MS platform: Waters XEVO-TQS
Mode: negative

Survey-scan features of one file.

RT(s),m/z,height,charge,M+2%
16,298.842,3.4e6,-,-
16,196.988,3.3e6,-,-
16,172.404,3.1e6,-,-
16,338.917,2.7e6,-,-
18,310.685,2.8e6,-,-
21,94.680,3.0e6,-,-
21,171.060,3.0e6,-,-
21,314.782,2.3e6,-,-
24,236.681,4.6e6,-,-
24,220.996,3.5e6,-,-
26,478.787,4.1e6,-,-
26,200.637,3.0e6,-,-
26,217.923,2.9e6,-,-
26,325.345,2.6e6,-,-
26,168.947,2.4e6,-,-
29,298.778,3.1e6,-,-
29,237.001,2.8e6,-,-
29,311.262,2.3e6,-,-
32,237.065,2.8e6,-,-
32,140.457,2.3e6,-,-
34,116.897,7.3e6,-,-
34,171.572,4.9e6,-,-
34,449.597,3.6e6,-,-
34,61.451,2.7e6,-,-
34,201.662,2.5e6,-,-
34,136.168,2.4e6,-,-
37,116.640,8.0e6,-,-
37,116.833,7.8e6,-,-
37,158.703,6.1e6,-,-
37,117.281,4.4e6,-,-
37,159.152,4.2e6,-,-
37,197.116,2.6e6,-,-
37,156.783,2.4e6,-,-
37,240.906,2.4e6,-,-
37,171.380,2.3e6,-,-
40,171.764,6.8e6,-,-
40,171.828,6.0e6,-,-
40,159.024,5.2e6,-,-
40,284.438,2.4e6,-,-
40,339.173,2.3e6,-,-
42,116.769,9.2e6,-,-
42,117.089,7.5e6,-,-
42,117.153,6.9e6,-,-
42,159.088,5.7e6,-,-
42,171.892,5.1e6,-,-
42,158.511,4.4e6,-,-
42,158.383,3.5e6,-,-
42,255.886,3.4e6,-,-
42,156.911,3.4e6,-,-
42,201.854,3.2e6,-,-
42,118.945,3.1e6,-,-
42,171.444,3.1e6,-,-
42,200.573,3.0e6,-,-
42,498.375,2.9e6,-,-
42,154.670,2.8e6,-,-
42,265.105,2.8e6,-,-
42,99.866,2.6e6,-,-
42,201.982,2.3e6,-,-
42,192.955,2.3e6,-,-
45,158.832,7.2e6,-,-
45,158.768,6.7e6,-,-
45,158.960,6.2e6,-,-
45,172.084,5.1e6,-,-
45,256.270,3.9e6,-,-
45,202.110,2.8e6,-,-
45,202.046,2.2e6,-,-
47,116.961,8.5e6,-,-
47,117.025,7.0e6,-,-
47,158.896,6.9e6,-,-
47,158.575,6.3e6,-,-
47,116.576,5.7e6,-,-
47,116.512,5.4e6,-,-
47,116.448,3.9e6,-,-
47,119.073,3.2e6,-,-
50,171.700,6.4e6,-,-
50,171.508,3.9e6,-,-
50,498.567,3.1e6,-,-
50,159.280,2.6e6,-,-
53,159.216,3.8e6,-,-
53,299.162,3.5e6,-,-
53,284.054,3.3e6,-,-
53,232.327,2.9e6,-,-
53,135.655,2.8e6,-,-
53,399.027,2.7e6,-,-
53,172.276,2.6e6,-,-
53,134.887,2.6e6,-,-
55,171.956,6.1e6,-,-
55,172.020,5.3e6,-,-
55,158.639,4.8e6,-,-
55,115.104,3.1e6,-,-
55,265.041,2.9e6,-,-
55,172.340,2.7e6,-,-
55,325.089,2.7e6,-,-
58,61.835,1.3e7,-,-
58,479.171,3.6e6,-,-
58,283.862,2.6e6,-,-
61,62.027,1.2e7,-,-
61,61.515,6.5e6,-,-
61,62.283,6.3e6,-,-
61,172.148,4.6e6,-,-
61,234.760,4.5e6,-,-
61,135.847,4.5e6,-,-
61,172.212,3.8e6,-,-
61,158.447,3.2e6,-,-
61,237.129,2.5e6,-,-
61,170.804,2.3e6,-,-
63,171.636,5.0e6,-,-
63,156.975,2.5e6,-,-
63,233.288,2.4e6,-,-
66,478.979,3.4e6,-,-
66,237.065,3.3e6,-,-
66,234.952,3.1e6,-,-
66,154.670,2.6e6,-,-
66,325.281,2.6e6,-,-
66,399.155,2.3e6,-,-
69,146.603,3.9e6,-,-
69,157.167,3.3e6,-,-
69,235.016,3.1e6,-,-
69,170.548,2.5e6,-,-
69,118.625,2.3e6,-,-
69,62.347,2.3e6,-,-
71,179.511,3.9e6,-,-
71,498.823,3.8e6,-,-
71,95.192,2.5e6,-,-
71,265.233,2.5e6,-,-
71,325.217,2.4e6,-,-
74,61.451,4.2e6,-,-
74,253.005,3.4e6,-,-
74,287.895,2.7e6,-,-
74,165.042,2.5e6,-,-
74,398.835,2.4e6,-,-
74,398.771,2.4e6,-,-
74,156.719,2.3e6,-,-
79,62.155,1.3e7,-,-
79,61.707,1.0e7,-,-
79,62.219,1.0e7,-,-
79,156.591,3.0e6,-,-
79,170.932,3.0e6,-,-
79,241.162,3.0e6,-,-
79,252.941,2.8e6,-,-
79,479.619,2.7e6,-,-
79,196.796,2.6e6,-,-
79,135.783,2.6e6,-,-
79,339.109,2.4e6,-,-
79,170.612,2.4e6,-,-
79,197.180,2.2e6,-,-
82,61.899,1.3e7,-,-
82,62.091,1.2e7,-,-
82,61.771,1.1e7,-,-
82,479.299,3.2e6,-,-
82,158.383,3.1e6,-,-
82,421.240,3.0e6,-,-
82,338.917,2.7e6,-,-
82,197.052,2.7e6,-,-
82,95.000,2.5e6,-,-
82,170.868,2.5e6,-,-
84,119.137,3.7e6,-,-
84,256.526,3.2e6,-,-
84,253.197,2.9e6,-,-
84,140.457,2.5e6,-,-
87,61.579,9.4e6,-,-
87,146.731,4.6e6,-,-
87,284.438,2.5e6,-,-
90,421.047,2.8e6,-,-
90,236.873,2.5e6,-,-
90,311.005,2.3e6,-,-
92,479.427,3.2e6,-,-
92,146.539,2.8e6,-,-
92,298.650,2.8e6,-,-
92,311.198,2.7e6,-,-
92,269.074,2.5e6,-,-
92,123.939,2.3e6,-,-
95,61.643,9.8e6,-,-
95,146.859,5.5e6,-,-
95,146.923,5.1e6,-,-
95,147.051,4.7e6,-,-
95,146.987,3.5e6,-,-
95,311.133,2.6e6,-,-
95,339.045,2.6e6,-,-
95,146.475,2.5e6,-,-
95,115.168,2.5e6,-,-
98,136.040,4.1e6,-,-
100,282.582,2.7e6,-,-
100,157.167,2.2e6,-,-
103,61.963,1.3e7,-,-
103,255.758,2.6e6,-,-
103,284.054,2.4e6,-,-
103,421.176,2.3e6,-,-
105,450.878,3.3e6,-,-
105,479.555,3.2e6,-,-
105,264.721,2.7e6,-,-
108,283.990,3.2e6,-,-
108,284.374,3.2e6,-,-
108,479.171,2.9e6,-,-
108,157.039,2.8e6,-,-
108,156.719,2.4e6,-,-
108,398.579,2.4e6,-,-
108,170.612,2.3e6,-,-
108,283.734,2.3e6,-,-
111,284.246,2.6e6,-,-
111,119.009,2.5e6,-,-
111,135.911,2.4e6,-,-
113,146.795,4.1e6,-,-
113,479.363,3.3e6,-,-
113,232.199,2.6e6,-,-
116,231.943,2.5e6,-,-
116,265.105,2.4e6,-,-
116,284.118,2.4e6,-,-
119,147.115,3.7e6,-,-
119,146.667,3.6e6,-,-
119,123.555,2.6e6,-,-
119,499.079,2.3e6,-,-
121,498.311,3.3e6,-,-
121,164.658,2.3e6,-,-
124,118.881,2.7e6,-,-
129,451.390,3.6e6,-,-
129,146.603,3.1e6,-,-
129,168.691,2.6e6,-,-
129,399.155,2.4e6,-,-
137,451.582,2.7e6,-,-
140,498.439,2.4e6,-,-
140,256.462,2.3e6,-,-
145,284.054,2.3e6,-,-
148,451.518,3.3e6,-,-
148,499.143,2.5e6,-,-
148,499.079,2.4e6,-,-
150,477.635,2.7e6,-,-
153,172.276,2.3e6,-,-
156,179.703,3.5e6,-,-
156,179.575,2.6e6,-,-
158,170.740,2.5e6,-,-
161,114.656,2.8e6,-,-
163,171.508,3.3e6,-,-
163,146.859,3.2e6,-,-
163,478.915,2.4e6,-,-
174,283.862,2.3e6,-,-
177,255.950,2.3e6,-,-
177,124.003,2.3e6,-,-
179,200.894,3.5e6,-,-
182,125.732,2.3e6,-,-
185,241.098,2.2e6,-,-
187,168.755,2.3e6,-,-
190,284.374,2.3e6,-,-
190,399.475,2.3e6,-,-
195,126.052,2.4e6,-,-
200,255.694,3.8e6,-,-
200,450.942,3.2e6,-,-
203,201.342,2.5e6,-,-
206,398.707,2.3e6,-,-
206,170.868,2.3e6,-,-
208,58.442,3.2e6,-,-
213,200.958,3.1e6,-,-
216,123.811,2.7e6,-,-
221,123.683,2.9e6,-,-
221,123.939,2.6e6,-,-
227,147.179,2.9e6,-,-
229,498.503,2.3e6,-,-
235,201.022,4.6e6,-,-
235,200.829,3.8e6,-,-
237,123.875,2.6e6,-,-
250,201.086,3.9e6,-,-
250,172.148,2.4e6,-,-
253,146.667,2.7e6,-,-
253,232.839,2.5e6,-,-
256,146.795,5.8e6,-,-
256,146.987,4.7e6,-,-
256,146.539,4.2e6,-,-
256,114.912,2.9e6,-,-
258,173.108,2.5e6,-,-
264,201.278,3.0e6,-,-
264,232.775,2.3e6,-,-
274,282.582,2.6e6,-,-
274,255.694,2.4e6,-,-
279,172.660,3.1e6,-,-
293,116.769,2.7e6,-,-
298,114.976,3.1e6,-,-
303,137.128,2.3e6,-,-
308,217.155,1.4e7,-,-
308,114.720,3.1e6,-,-
311,146.987,3.3e6,-,-
316,216.386,3.4e6,-,-
322,115.040,3.5e6,-,-
322,120.482,2.4e6,-,-
322,217.475,2.3e6,-,-
324,165.426,3.6e6,-,-
324,120.546,3.6e6,-,-
327,164.722,1.5e7,-,-
327,121.186,8.9e6,-,-
327,121.058,7.1e6,-,-
327,217.347,6.0e6,-,-
329,165.234,1.3e7,-,-
329,216.450,5.7e6,-,-
329,120.610,4.3e6,-,-
329,146.539,2.6e6,-,-
332,165.042,1.6e7,-,-
332,217.091,1.4e7,-,-
332,216.835,1.4e7,-,-
332,216.963,1.2e7,-,-
332,216.899,1.2e7,-,-
332,216.707,1.1e7,-,-
332,217.219,1.0e7,-,-
332,120.674,6.6e6,-,-
332,166.066,3.0e6,-,-
332,165.810,2.9e6,-,-
332,165.746,2.4e6,-,-
332,165.618,2.4e6,-,-
332,451.070,2.3e6,-,-
335,165.106,1.8e7,-,-
335,164.914,1.8e7,-,-
335,164.786,1.6e7,-,-
335,164.978,1.6e7,-,-
335,164.658,1.5e7,-,-
335,164.593,1.2e7,-,-
335,164.465,7.4e6,-,-
337,165.170,1.9e7,-,-
337,164.850,1.6e7,-,-
337,164.529,1.2e7,-,-
337,165.298,1.1e7,-,-
337,120.994,1.1e7,-,-
337,120.866,8.3e6,-,-
337,121.250,7.9e6,-,-
337,120.802,7.5e6,-,-
337,121.314,6.0e6,-,-
337,166.130,2.4e6,-,-
340,121.122,8.0e6,-,-
340,120.930,7.9e6,-,-
340,121.378,3.7e6,-,-
340,165.874,2.4e6,-,-
343,120.738,6.7e6,-,-
343,165.362,5.9e6,-,-
348,217.283,8.1e6,-,-
348,174.901,2.8e6,-,-
351,217.027,1.2e7,-,-
351,216.578,7.7e6,-,-
353,216.771,1.1e7,-,-
353,210.561,1.0e7,-,-
353,216.514,7.2e6,-,-
353,211.905,3.7e6,-,-
353,211.777,2.8e6,-,-
353,233.160,2.6e6,-,-
353,232.711,2.5e6,-,-
353,212.033,2.4e6,-,-
356,211.009,2.1e7,-,-
356,210.881,1.4e7,-,-
356,211.073,1.4e7,-,-
356,210.945,1.3e7,-,-
356,210.753,1.3e7,-,-
356,211.201,1.2e7,-,-
356,210.625,1.1e7,-,-
356,211.265,1.1e7,-,-
356,216.642,1.0e7,-,-
356,210.689,9.8e6,-,-
356,211.329,9.2e6,-,-
356,210.497,7.3e6,-,-
356,211.393,5.9e6,-,-
356,211.457,5.8e6,-,-
356,210.433,5.2e6,-,-
356,211.585,4.2e6,-,-
356,212.097,4.1e6,-,-
356,211.521,3.8e6,-,-
356,217.411,3.3e6,-,-
356,211.713,3.0e6,-,-
356,255.886,2.7e6,-,-
356,232.967,2.4e6,-,-
356,233.224,2.2e6,-,-
358,211.137,1.2e7,-,-
358,210.817,1.1e7,-,-
358,211.649,4.4e6,-,-
358,164.401,3.2e6,-,-
358,233.096,2.8e6,-,-
358,211.841,2.5e6,-,-
358,197.821,2.4e6,-,-
364,95.000,3.5e6,-,-
369,449.981,3.3e6,-,-
372,341.029,2.5e6,-,-
377,186.873,2.4e6,-,-
379,151.149,4.4e6,-,-
382,283.350,3.3e6,-,-
385,136.808,2.5e6,-,-
403,283.542,4.0e6,-,-
406,58.442,2.9e6,-,-
408,146.923,3.1e6,-,-
408,146.795,2.9e6,-,-
408,147.115,2.5e6,-,-
414,282.710,3.3e6,-,-
416,283.094,3.8e6,-,-
424,151.277,2.7e6,-,-
432,282.774,3.0e6,-,-
445,449.917,3.3e6,-,-
451,141.033,2.6e6,-,-
464,172.532,3.1e6,-,-
472,172.468,3.0e6,-,-
474,232.583,3.5e6,-,-
477,96.857,2.6e7,-,-
477,96.985,2.4e7,-,-
477,97.049,2.3e7,-,-
477,96.601,2.0e7,-,-
477,96.537,1.8e7,-,-
477,174.901,1.1e7,-,-
477,211.201,8.6e6,-,-
